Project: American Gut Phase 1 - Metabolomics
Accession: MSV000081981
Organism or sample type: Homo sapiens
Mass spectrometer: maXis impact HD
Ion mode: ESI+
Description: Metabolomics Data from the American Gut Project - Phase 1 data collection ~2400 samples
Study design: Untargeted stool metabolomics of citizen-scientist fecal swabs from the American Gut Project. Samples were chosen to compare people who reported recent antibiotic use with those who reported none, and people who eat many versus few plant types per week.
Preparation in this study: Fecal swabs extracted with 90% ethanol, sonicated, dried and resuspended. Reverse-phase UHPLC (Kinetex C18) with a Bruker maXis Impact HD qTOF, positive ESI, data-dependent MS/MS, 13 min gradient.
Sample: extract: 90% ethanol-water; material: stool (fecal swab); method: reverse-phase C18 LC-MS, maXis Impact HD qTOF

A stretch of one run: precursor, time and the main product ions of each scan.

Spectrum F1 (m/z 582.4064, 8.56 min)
No. | mz | RelativeIntensity
1 | 115.111 | 8.1
2 | 133.087 | 3.3
3 | 185.148 | 3.6
4 | 214.153 | 4.3
5 | 231.194 | 5.4
6 | 243.184 | 6.1
7 | 272.200 | 3.6
8 | 301.729 | 5.1
9 | 430.289 | 4.4
10 | 579.424 | 4.9
11 | 579.490 | 3.1
12 | 580.052 | 3.8
13 | 580.407 | 4.2
14 | 582.405 | 100.0

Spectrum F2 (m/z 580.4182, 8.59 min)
No. | mz | RelativeIntensity
1 | 81.035 | 40.4
2 | 97.068 | 35.4
3 | 101.095 | 35.4
4 | 115.114 | 82.8
5 | 117.095 | 58.6
6 | 130.089 | 34.4
7 | 173.155 | 100.0
8 | 175.132 | 76.8
9 | 214.160 | 79.8
10 | 243.174 | 60.6
11 | 289.289 | 35.4
12 | 518.964 | 35.4
13 | 577.398 | 44.4
14 | 580.425 | 88.9

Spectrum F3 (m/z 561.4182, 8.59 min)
No. | mz | RelativeIntensity
1 | 86.058 | 10.2
2 | 115.077 | 13.7
3 | 115.113 | 49.8
4 | 117.059 | 12.2
5 | 117.090 | 100.0
6 | 131.097 | 10.6
7 | 173.156 | 26.5
8 | 175.134 | 53.1
9 | 233.178 | 18.2
10 | 282.277 | 15.7
11 | 291.221 | 10.2
12 | 310.312 | 19.1
13 | 559.382 | 48.5
14 | 559.868 | 10.2

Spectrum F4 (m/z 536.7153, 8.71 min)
No. | mz | RelativeIntensity
1 | 87.046 | 17.2
2 | 133.089 | 17.2
3 | 175.135 | 12.9
4 | 186.126 | 40.3
5 | 189.125 | 13.2
6 | 215.156 | 15.1
7 | 233.178 | 33.5
8 | 255.218 | 12.6
9 | 281.301 | 26.5
10 | 282.278 | 100.0
11 | 299.306 | 21.2
12 | 357.362 | 12.0
13 | 479.357 | 14.5
14 | 533.385 | 15.4

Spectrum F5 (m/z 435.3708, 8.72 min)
No. | mz | RelativeIntensity
1 | 98.984 | 100.0
2 | 116.996 | 14.7
3 | 194.998 | 2.6
4 | 231.017 | 2.1
5 | 233.001 | 3.8
6 | 267.176 | 4.7
7 | 345.180 | 2.2
8 | 433.242 | 2.0
9 | 433.299 | 11.6
10 | 433.357 | 2.1

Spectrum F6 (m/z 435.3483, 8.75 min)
No. | mz | RelativeIntensity
1 | 98.985 | 100.0
2 | 116.994 | 11.1
3 | 197.012 | 2.5
4 | 229.001 | 2.1
5 | 267.169 | 4.2
6 | 284.101 | 2.3
7 | 433.297 | 16.1
8 | 433.360 | 3.3

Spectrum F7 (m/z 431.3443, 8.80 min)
No. | mz | RelativeIntensity
1 | 83.085 | 17.8
2 | 98.985 | 97.6
3 | 151.071 | 18.8
4 | 165.091 | 32.7
5 | 166.095 | 22.3
6 | 167.073 | 60.4
7 | 175.078 | 25.7
8 | 177.089 | 35.7
9 | 197.014 | 44.1
10 | 213.140 | 19.3
11 | 232.996 | 23.8
12 | 403.270 | 22.3
13 | 429.278 | 100.0
14 | 429.374 | 18.3

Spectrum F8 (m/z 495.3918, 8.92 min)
No. | mz | RelativeIntensity
1 | 97.099 | 6.8
2 | 98.984 | 100.0
3 | 116.993 | 11.6
4 | 119.087 | 5.6
5 | 123.120 | 6.0
6 | 155.014 | 8.3
7 | 175.144 | 5.5
8 | 267.173 | 49.7
9 | 268.181 | 5.8
10 | 435.356 | 21.4
11 | 453.329 | 7.5
12 | 454.340 | 5.8
13 | 471.820 | 6.6
14 | 493.239 | 7.3

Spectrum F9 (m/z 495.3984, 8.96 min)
No. | mz | RelativeIntensity
1 | 98.985 | 100.0
2 | 116.995 | 11.5
3 | 155.008 | 4.1
4 | 187.035 | 6.2
5 | 245.048 | 4.0
6 | 267.176 | 16.2
7 | 268.174 | 4.6
8 | 435.361 | 23.9
9 | 436.370 | 9.3
10 | 447.229 | 3.6
11 | 453.337 | 14.8
12 | 457.327 | 4.8
13 | 492.487 | 4.9
14 | 493.222 | 4.0

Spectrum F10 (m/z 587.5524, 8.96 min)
No. | mz | RelativeIntensity
1 | 102.078 | 5.4
2 | 111.121 | 3.9
3 | 128.104 | 4.9
4 | 167.145 | 3.9
5 | 183.112 | 3.9
6 | 201.166 | 4.3
7 | 224.981 | 4.6
8 | 296.312 | 5.0
9 | 300.294 | 4.2
10 | 350.270 | 4.0
11 | 546.542 | 4.0
12 | 550.528 | 7.5
13 | 571.380 | 4.3
14 | 587.554 | 100.0

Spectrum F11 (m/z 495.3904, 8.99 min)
No. | mz | RelativeIntensity
1 | 83.051 | 5.1
2 | 87.043 | 7.4
3 | 98.984 | 100.0
4 | 116.992 | 19.3
5 | 267.174 | 19.9
6 | 285.183 | 6.8
7 | 315.229 | 5.3
8 | 435.312 | 5.8
9 | 435.360 | 14.9
10 | 436.352 | 10.7
11 | 437.217 | 6.4
12 | 453.341 | 5.7
13 | 457.343 | 5.4
14 | 493.220 | 6.7

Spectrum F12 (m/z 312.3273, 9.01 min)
No. | mz | RelativeIntensity
1 | 81.072 | 7.3
2 | 84.076 | 9.4
3 | 97.102 | 7.3
4 | 111.116 | 8.5
5 | 163.074 | 7.6
6 | 171.944 | 9.4
7 | 181.084 | 5.3
8 | 237.881 | 7.0
9 | 261.260 | 5.6
10 | 310.223 | 10.8
11 | 312.329 | 100.0
